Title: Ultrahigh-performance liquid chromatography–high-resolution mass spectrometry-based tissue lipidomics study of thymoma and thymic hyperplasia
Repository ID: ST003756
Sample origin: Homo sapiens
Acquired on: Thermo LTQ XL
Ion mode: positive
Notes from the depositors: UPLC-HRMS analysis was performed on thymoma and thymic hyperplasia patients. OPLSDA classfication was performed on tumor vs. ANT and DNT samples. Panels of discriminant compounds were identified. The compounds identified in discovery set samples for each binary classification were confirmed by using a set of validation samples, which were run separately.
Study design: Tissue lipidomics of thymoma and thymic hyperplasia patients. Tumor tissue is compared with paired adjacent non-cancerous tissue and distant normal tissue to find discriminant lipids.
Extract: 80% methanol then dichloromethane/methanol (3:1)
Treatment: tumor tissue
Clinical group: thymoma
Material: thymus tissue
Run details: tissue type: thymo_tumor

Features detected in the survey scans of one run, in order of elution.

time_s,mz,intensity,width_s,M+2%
39,291.243,9.9e3,6,-
39,576.327,9.5e3,8,-
39,617.732,9.3e3,4,-
39,1142.257,9.3e3,10,-
39,151.035,8.8e3,10,-
39,198.726,6.0e3,4,-
40,198.714,2.1e4,11,-
40,267.243,2.1e4,6,-
40,555.523,1.9e4,4,-
40,244.263,1.9e4,5,-
40,829.526,1.7e4,7,-
40,600.422,1.7e4,4,-
40,354.226,1.3e4,4,-
40,851.408,1.3e4,8,-
40,362.317,1.1e4,6,-
40,268.228,9.9e3,7,-
41,518.285,6.7e4,7,-
41,460.255,5.9e4,8,-
41,186.221,5.4e4,5,-
41,763.488,3.7e4,7,-
41,316.284,3.6e4,6,-
41,170.066,3.0e4,12,-
41,807.514,2.7e4,6,-
41,274.305,2.6e4,4,-
41,274.244,2.6e4,6,-
41,304.299,2.3e4,6,-
41,852.041,1.6e4,4,-
41,741.989,1.4e4,6,-
41,494.285,1.3e4,4,-
41,332.315,1.1e4,5,-
41,561.336,8.8e3,7,-
41,460.318,8.3e3,8,-
41,562.311,7.9e3,6,-
41,697.963,7.3e3,5,-
42,697.449,5.3e4,4,-
42,288.289,5.1e4,6,-
42,741.475,5.0e4,5,-
42,785.500,3.5e4,5,-
42,653.424,2.2e4,8,-
42,494.381,1.9e4,6,-
42,631.410,1.9e4,5,-
42,686.460,1.8e4,4,-
42,453.174,1.4e4,5,-
42,544.300,1.2e4,10,-
42,446.252,9.8e3,9,-
42,382.294,8.9e3,14,-
42,609.900,6.7e3,5,-
43,256.263,7.8e4,5,-
43,719.462,2.6e4,8,-
43,339.300,2.2e4,5,-
43,384.310,1.7e4,11,-
43,546.316,1.2e4,8,-
43,397.268,1.1e4,5,-
43,364.284,1.1e4,7,-
43,388.341,9.1e3,6,-
43,431.383,8.7e3,7,-
43,439.189,6.8e3,5,-
43,251.143,5.8e3,8,-
44,220.112,8.0e4,5,-
44,294.243,5.3e4,6,-
44,322.237,4.0e4,5,-
44,716.505,3.3e4,6,-
44,675.436,2.4e4,8,-
44,434.381,2.3e4,7,-
44,386.325,2.1e4,5,-
44,760.533,1.6e4,5,-
44,664.168,1.1e4,7,-
44,332.119,1.0e4,4,-
44,587.385,1.0e4,7,-
44,706.206,9.8e3,7,-
44,719.976,7.6e3,6,-
44,324.273,6.9e3,4,-
44,189.097,5.7e3,5,-
44,139.122,5.7e3,10,-
44,328.247,5.3e3,7,-
45,238.180,3.8e4,5,-
45,280.248,3.1e4,5,-
45,266.212,2.5e4,5,-
45,614.178,2.4e4,5,-
45,708.486,2.3e4,6,-
45,542.321,2.1e4,6,-
45,752.512,1.5e4,5,-
45,632.168,1.4e4,6,-
45,646.148,1.2e4,8,-
45,221.153,1.2e4,5,-
45,676.232,1.1e4,5,-
45,618.236,7.6e3,5,-
46,678.210,3.5e4,10,-
46,664.460,2.2e4,6,-
46,442.314,1.5e4,6,-
46,429.367,1.3e4,10,-
46,534.354,1.0e4,10,-
46,414.283,9.2e3,4,-
46,918.594,9.0e3,4,-
46,397.257,8.4e3,5,-
46,415.202,7.6e3,8,-
46,223.148,4.5e3,10,-
47,576.408,4.2e4,5,-
47,664.158,3.5e4,9,-
47,619.160,3.5e4,8,-
